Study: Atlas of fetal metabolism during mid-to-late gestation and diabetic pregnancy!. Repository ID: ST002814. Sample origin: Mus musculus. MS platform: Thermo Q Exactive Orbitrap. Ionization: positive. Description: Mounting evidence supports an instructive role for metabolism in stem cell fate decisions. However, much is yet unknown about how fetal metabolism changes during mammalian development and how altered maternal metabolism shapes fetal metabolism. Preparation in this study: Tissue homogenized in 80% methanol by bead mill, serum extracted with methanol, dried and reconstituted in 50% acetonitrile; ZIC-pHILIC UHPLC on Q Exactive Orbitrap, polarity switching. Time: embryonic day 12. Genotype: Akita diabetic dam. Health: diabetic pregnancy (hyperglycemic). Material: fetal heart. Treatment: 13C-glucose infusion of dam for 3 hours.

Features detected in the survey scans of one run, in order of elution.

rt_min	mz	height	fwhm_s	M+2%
6.77	310.112	8.5e4	22	-
6.77	234.096	8.1e4	28	-
6.77	314.084	7.2e4	19	-
6.77	221.042	6.3e4	22	-
6.77	176.128	6.3e4	22	-
6.77	246.180	5.8e4	19	-
6.77	278.018	5.4e4	19	-
6.77	210.085	5.2e4	19	-
6.77	209.068	4.9e4	83	-
6.77	302.143	4.8e4	19	-
6.77	120.083	4.6e4	16	-
6.77	240.117	3.9e4	22	-
6.77	406.129	3.9e4	31	-
6.77	260.171	3.7e4	16	-
6.77	440.204	3.3e4	48	-
6.77	237.106	3.3e4	22	-
6.77	252.047	3.0e4	19	-
6.77	235.100	2.9e4	19	-
6.77	290.170	2.8e4	19	-
6.77	155.043	2.8e4	22	-
6.77	120.072	2.7e4	16	-
6.77	190.049	2.5e4	41	-
6.77	362.100	2.4e4	13	-
6.77	411.159	2.3e4	13	-
6.77	227.062	2.1e4	13	-
6.83	236.072	2.1e5	19	-
6.83	212.086	1.6e5	32	-
6.83	210.097	1.4e5	32	-
6.83	176.091	1.4e5	22	-
6.83	193.094	1.4e5	80	-
6.83	212.127	1.4e5	32	-
6.83	444.150	1.4e5	16	-
6.83	249.036	1.3e5	16	-
6.83	312.115	9.8e4	16	-
6.83	237.076	9.0e4	16	-
6.83	142.047	8.9e4	16	-
6.83	212.065	7.0e4	13	-
6.83	346.105	6.9e4	35	-
6.83	245.074	6.0e4	13	-
6.83	231.097	5.3e4	25	-
6.83	219.026	5.2e4	32	-
6.83	198.043	3.8e4	13	-
6.83	386.098	3.4e4	16	-
6.83	378.080	3.2e4	13	-
6.83	414.139	2.9e4	25	-
6.83	84.045	2.5e4	13	-
6.83	186.123	2.4e4	29	-
6.83	251.054	1.9e4	22	-
6.83	174.076	1.8e4	16	-
6.83	346.123	1.5e4	13	-
6.83	157.122	1.4e4	16	-
6.88	219.047	9.1e4	16	-
6.88	120.069	8.7e4	19	-
6.88	121.063	7.0e4	22	-
6.88	330.138	6.4e4	31	-
6.88	360.148	5.3e4	13	-
6.88	189.086	4.8e4	28	-
6.88	274.186	4.2e4	22	-
6.88	231.117	4.1e4	22	-
6.88	120.046	3.9e4	13	-
6.88	735.232	3.7e4	16	-
6.88	120.056	3.5e4	13	-
6.88	294.117	3.5e4	22	-
6.88	212.072	3.0e4	25	-
6.88	232.120	2.6e4	16	-
6.88	345.187	2.6e4	16	-
6.88	216.086	2.6e4	25	-
6.88	164.066	2.5e4	44	-
6.88	119.960	1.6e4	13	-
6.93	364.116	1.6e5	25	-
6.93	383.085	9.7e4	28	-
6.93	120.050	8.4e4	22	-
6.93	401.213	8.0e4	25	-
6.93	223.091	5.6e4	19	-
6.93	338.181	5.6e4	13	-
6.93	233.112	4.3e4	22	-
6.93	141.029	2.8e4	13	-
6.99	495.108	2.3e5	13	-
6.99	280.091	1.7e5	28	-
6.99	523.046	1.7e5	13	-
6.99	773.074	1.7e5	9	-
6.99	398.032	1.5e5	25	-
6.99	93.065	1.5e5	9	-
6.99	219.133	8.8e4	22	-
6.99	314.145	8.6e4	96	-
6.99	284.079	7.1e4	16	-
6.99	223.081	5.6e4	19	-
6.99	229.085	3.9e4	16	-
6.99	149.117	2.8e4	38	-
6.99	206.102	2.5e4	38	-
7.04	258.002	1.9e5	31	-
7.04	343.152	1.6e5	15	-
7.04	310.131	1.5e5	22	-
7.04	247.139	1.3e5	22	-
7.04	311.134	1.1e5	22	-
7.04	751.092	9.1e4	18	-
7.04	312.138	8.2e4	22	-
7.04	196.060	7.3e4	16	-
7.04	332.090	7.3e4	28	-
7.04	250.149	5.8e4	13	-
7.04	195.122	2.7e4	38	-
7.09	126.039	1.8e5	12	-
7.09	258.087	1.7e5	25	-
7.09	125.985	1.5e5	28	-
7.09	174.087	1.4e5	31	-
7.09	125.983	1.2e5	21	-
7.09	283.109	1.1e5	21	-
7.09	876.106	1.1e5	15	-
7.09	643.104	7.8e4	12	-
7.09	361.086	7.5e4	15	-
7.09	86.060	7.0e4	50	-
7.09	71.073	6.7e4	21	-
7.14	518.091	2.3e5	18	-
7.14	393.076	2.2e5	18	-
7.14	170.057	1.8e5	25	-
7.14	262.102	1.7e5	12	-
7.14	127.019	1.7e5	18	-
7.14	469.196	1.3e5	18	-
7.14	98.983	1.2e5	18	-
7.14	628.074	1.1e5	12	-
7.14	515.211	1.1e5	18	-
7.14	86.096	9.8e4	18	-
7.14	257.079	9.2e4	15	-
7.14	273.017	6.8e4	19	-
7.19	258.053	2.2e5	25	-
7.19	104.107	2.1e5	25	-
7.19	258.143	1.7e5	12	-
7.19	446.157	1.4e5	18	-
7.19	468.107	1.3e5	15	-
7.19	90.064	1.1e5	25	-
7.19	110.007	9.9e4	28	-
7.19	90.052	9.4e4	25	-
7.19	90.045	9.0e4	15	-
7.19	840.139	8.8e4	18	-
7.19	258.046	8.7e4	21	-
7.19	718.133	7.0e4	12	-
7.19	90.032	6.4e4	21	-
7.19	593.121	6.4e4	18	-
7.19	633.151	6.1e4	25	-
7.19	340.083	5.6e4	15	-
7.19	508.138	5.3e4	18	-
7.24	258.057	2.3e5	21	-
7.24	131.955	2.2e5	24	-
7.24	126.007	1.7e5	21	-
7.24	126.012	1.3e5	18	-
7.24	126.003	1.2e5	18	-
7.24	258.074	1.1e5	31	-
7.24	91.052	5.2e4	31	-
7.29	258.139	1.4e5	25	-
7.29	87.079	1.2e5	24	-
7.29	90.045	1.2e5	18	-
7.29	598.098	6.9e4	22	-
7.29	131.081	6.3e4	18	-
7.29	172.152	4.4e4	141	-
7.34	485.070	1.9e5	18	-
7.34	90.078	7.7e4	28	-
7.34	237.037	7.5e4	15	-
7.34	90.033	7.0e4	25	-
7.40	789.128	1.9e5	25	-
7.40	72.056	1.4e5	24	-
7.40	136.061	1.3e5	30	-
7.40	610.083	1.3e5	15	-
7.40	147.063	1.2e5	22	-
7.40	522.119	1.0e5	19	-
7.40	73.790	9.7e4	12	-
7.40	272.090	7.9e4	22	-
7.40	111.025	7.0e4	15	-
7.40	130.066	5.8e4	21	-
7.45	101.071	2.0e5	31	-
7.45	147.065	2.0e5	25	-
7.45	132.101	1.9e5	28	-
7.45	129.066	1.8e5	25	-
7.45	272.079	1.5e5	31	-
7.45	914.141	8.8e4	18	-
7.45	351.079	7.7e4	18	-
7.45	91.286	7.1e4	28	-
7.45	360.055	7.0e4	19	-
7.45	353.086	6.9e4	15	-
7.45	278.099	6.8e4	28	-
7.45	87.056	5.2e4	22	-
7.45	204.117	3.6e4	21	-
7.50	171.076	1.6e5	31	-
7.50	123.055	1.6e5	37	-
7.50	321.114	1.5e5	24	-
7.50	559.157	1.4e5	18	-
7.50	79.022	1.2e5	648	-
7.50	92.017	1.1e5	25	-
7.50	132.103	1.0e5	19	-
7.50	268.102	9.5e4	34	-
7.50	217.129	6.5e4	18	-
7.50	189.123	5.9e4	24	-
7.50	274.121	5.5e4	15	-
7.50	110.015	4.6e4	15	-
7.50	669.131	4.0e4	15	-
7.55	152.047	1.1e5	226	-
7.55	212.084	9.7e4	31	-
7.55	413.088	4.3e4	12	-
7.55	244.112	3.4e4	12	-
7.60	169.058	2.3e5	18	-
7.60	149.023	1.9e5	37	-
7.60	147.125	1.6e5	21	-
7.60	397.093	1.2e5	18	-
7.60	155.042	1.1e5	18	-
7.60	434.142	7.2e4	15	-
7.60	367.149	7.2e4	15	-
7.60	403.113	6.5e4	15	-
7.60	276.083	5.7e4	18	-
7.60	433.104	4.9e4	12	-
7.60	158.081	4.4e4	15	-
7.60	167.033	3.5e4	15	-
7.60	156.054	3.1e4	18	-
7.60	212.073	3.1e4	15	-
7.65	146.092	2.3e5	21	-
7.65	146.165	1.2e5	59	-
7.65	152.073	1.1e5	9	-
7.65	219.097	9.5e4	18	-
7.65	220.081	9.2e4	21	-
7.65	147.060	7.6e4	12	-
7.65	323.144	6.9e4	21	-
7.65	295.113	6.7e4	18	-
7.65	272.171	6.1e4	21	-
7.65	168.032	5.2e4	33	-
7.65	238.091	4.9e4	31	-
7.65	252.143	4.1e4	15	-
7.65	318.129	3.9e4	18	-
7.65	156.070	3.6e4	12	-
7.65	344.147	3.5e4	15	-
7.65	244.165	3.3e4	12	-
7.70	330.072	1.6e5	18	-
7.70	270.063	1.1e5	30	-
7.70	531.135	9.6e4	15	-
7.70	310.055	8.7e4	21	-
7.70	519.177	8.5e4	15	-
7.70	266.123	7.3e4	15	-
7.70	273.074	6.9e4	12	-
7.70	330.140	6.5e4	21	-
7.70	215.094	4.8e4	18	-
7.70	595.157	4.8e4	12	-
7.70	201.123	3.7e4	12	-
7.75	435.126	2.2e5	24	-
7.75	293.091	2.1e5	18	-
7.75	438.136	7.8e4	15	-
7.75	265.023	7.3e4	24	-
7.75	315.142	5.9e4	15	-
7.75	316.076	5.4e4	12	-
7.75	330.169	4.8e4	96	-
7.75	393.116	3.8e4	12	-
7.75	156.098	3.5e4	12	-
7.80	124.999	1.6e5	21	-
7.80	360.149	1.6e5	60	-
7.80	148.013	1.5e5	15	-
7.80	441.147	1.3e5	18	-
7.80	436.130	1.3e5	24	-
7.80	361.182	1.2e5	18	-
7.80	437.133	1.1e5	18	-
7.80	144.982	1.0e5	84	-
7.80	105.074	9.4e4	24	-
7.80	301.142	8.6e4	18	-
7.80	146.117	8.5e4	18	-
7.80	657.273	7.6e4	12	-
7.80	148.050	6.9e4	25	-
7.80	149.015	5.2e4	21	-
7.80	238.044	5.1e4	24	-
7.80	296.090	5.0e4	18	-
7.80	154.044	3.8e4	175	-
7.80	313.175	3.8e4	21	-
7.80	284.294	3.7e4	53	-
7.80	150.019	3.1e4	12	-
7.85	299.305	1.9e5	27	-
7.85	493.121	1.9e5	21	-
7.85	629.251	1.6e5	18	-
7.85	202.070	1.5e5	25	-
7.85	148.065	1.5e5	31	-
7.85	148.011	1.4e5	28	-
7.85	563.549	1.3e5	21	-
7.85	320.217	1.1e5	28	-
7.85	175.071	9.9e4	24	-
7.85	474.149	9.2e4	21	-
7.85	499.142	8.0e4	21	-
7.85	103.058	7.3e4	21	-
7.85	513.137	7.0e4	25	-
7.85	297.289	5.9e4	25	-
7.85	264.053	4.8e4	31	-
7.85	422.203	3.1e4	41	-
7.90	184.272	1.9e5	18	-
7.90	421.110	9.5e4	19	-
7.90	654.204	8.1e4	15	-
7.90	331.125	6.9e4	25	-
7.90	264.047	5.9e4	41	-
7.90	146.980	5.7e4	178	-
7.90	158.117	5.2e4	165	-
7.90	109.060	4.9e4	21	-
7.90	329.004	3.9e4	37	-
7.90	155.106	3.6e4	56	-
7.90	106.052	3.3e4	15	-
7.95	98.984	2.1e5	22	-
7.95	148.081	1.4e5	12	-
7.95	550.204	1.4e5	16	-
7.95	148.052	1.1e5	21	-
7.95	148.107	1.0e5	22	-
7.95	148.085	6.2e4	31	-
7.95	91.784	6.2e4	19	-
7.95	86.060	5.7e4	40	-
7.95	104.106	4.9e4	22	-
7.95	83.061	4.5e4	37	-
7.95	150.047	4.3e4	22	-
7.95	104.062	3.7e4	21	-
8.00	339.141	2.2e5	25	-
8.00	136.051	2.2e5	13	-
8.00	184.050	2.1e5	25	-
8.00	184.110	1.8e5	28	-
8.00	297.587	1.8e5	19	-
8.00	578.226	1.2e5	12	-
8.00	367.060	1.2e5	19	-
8.00	339.107	9.6e4	19	-
8.00	86.096	8.9e4	25	-
8.00	361.154	7.6e4	37	-
8.00	263.054	7.2e4	44	-
8.00	71.073	6.7e4	25	-
8.00	148.035	6.7e4	22	-
8.00	331.069	6.6e4	34	-
8.00	377.149	6.6e4	19	-
8.00	149.043	5.6e4	31	-
8.00	383.216	5.1e4	419	-
8.00	78.046	4.1e4	25	-
8.00	169.122	3.6e4	46	-
8.06	184.093	2.3e5	25	-
8.06	222.028	1.9e5	25	-
8.06	183.873	1.7e5	25	-
8.06	203.114	1.4e5	22	-
8.06	582.209	1.1e5	13	-
8.06	318.047	9.5e4	19	-
8.06	175.108	9.2e4	22	-
8.06	325.119	6.6e4	16	-
8.06	148.069	5.7e4	22	-
8.06	170.040	4.9e4	13	-
8.11	192.159	2.1e5	38	-
8.11	351.108	2.0e5	16	-
8.11	428.177	1.9e5	19	-
8.11	336.139	1.5e5	19	-
8.11	359.167	1.4e5	16	-
8.11	381.102	1.3e5	16	-
8.11	144.065	9.1e4	26	-
8.11	384.114	6.9e4	16	-
8.11	417.142	5.5e4	16	-
8.11	423.182	4.5e4	73	-
8.11	284.032	4.0e4	19	-
8.16	137.054	1.8e5	19	-
8.16	246.079	1.1e5	41	-
8.16	88.040	1.1e5	23	-
8.16	339.092	9.4e4	16	-
8.16	116.034	9.4e4	23	-
8.16	263.049	6.2e4	34	-
8.16	358.121	5.7e4	16	-
8.16	246.155	5.6e4	22	-
8.16	271.103	4.7e4	16	-
8.16	610.230	3.1e4	13	-
8.16	373.163	2.5e4	13	-
8.22	198.037	1.2e5	13	-
8.22	378.068	1.1e5	16	-
8.22	190.025	6.8e4	13	-
8.22	239.186	6.5e4	42	-
8.22	402.154	6.2e4	19	-
8.22	158.081	5.7e4	141	-
8.22	102.128	5.6e4	19	-
8.22	156.069	4.7e4	16	-
8.22	456.199	4.3e4	16	-
8.22	134.050	3.7e4	13	-
8.22	404.160	3.6e4	16	-
8.22	134.027	3.5e4	16	-
8.22	134.003	2.6e4	13	-
8.22	329.148	2.5e4	13	-
8.22	264.089	1.7e4	13	-
8.22	111.075	1.3e4	16	-
8.27	511.095	1.6e5	19	-
8.27	356.086	8.3e4	25	-
8.27	238.092	5.9e4	29	-
8.27	178.008	4.1e4	13	-
8.27	248.052	3.0e4	13	-
8.27	340.027	2.5e4	29	-
8.27	193.094	2.2e4	13	-
8.27	247.092	1.8e4	19	-
8.27	288.036	1.8e4	13	-
8.27	114.055	1.5e4	61	-
8.27	432.236	1.4e4	328	-
8.32	168.029	2.2e5	42	-
8.32	195.002	1.9e5	16	-
8.32	560.077	1.3e5	19	-
8.32	282.117	1.1e5	19	-
8.32	176.031	1.1e5	16	-
8.32	316.132	1.1e5	19	-
8.32	365.104	9.8e4	32	-
8.32	312.119	9.5e4	16	-
8.32	306.074	9.4e4	25	-
8.32	245.060	8.6e4	16	-
8.32	306.058	8.1e4	16	-
8.32	190.047	8.1e4	16	-
8.32	260.087	7.4e4	19	-
8.32	157.074	7.3e4	87	-
8.32	563.549	5.7e4	13	-
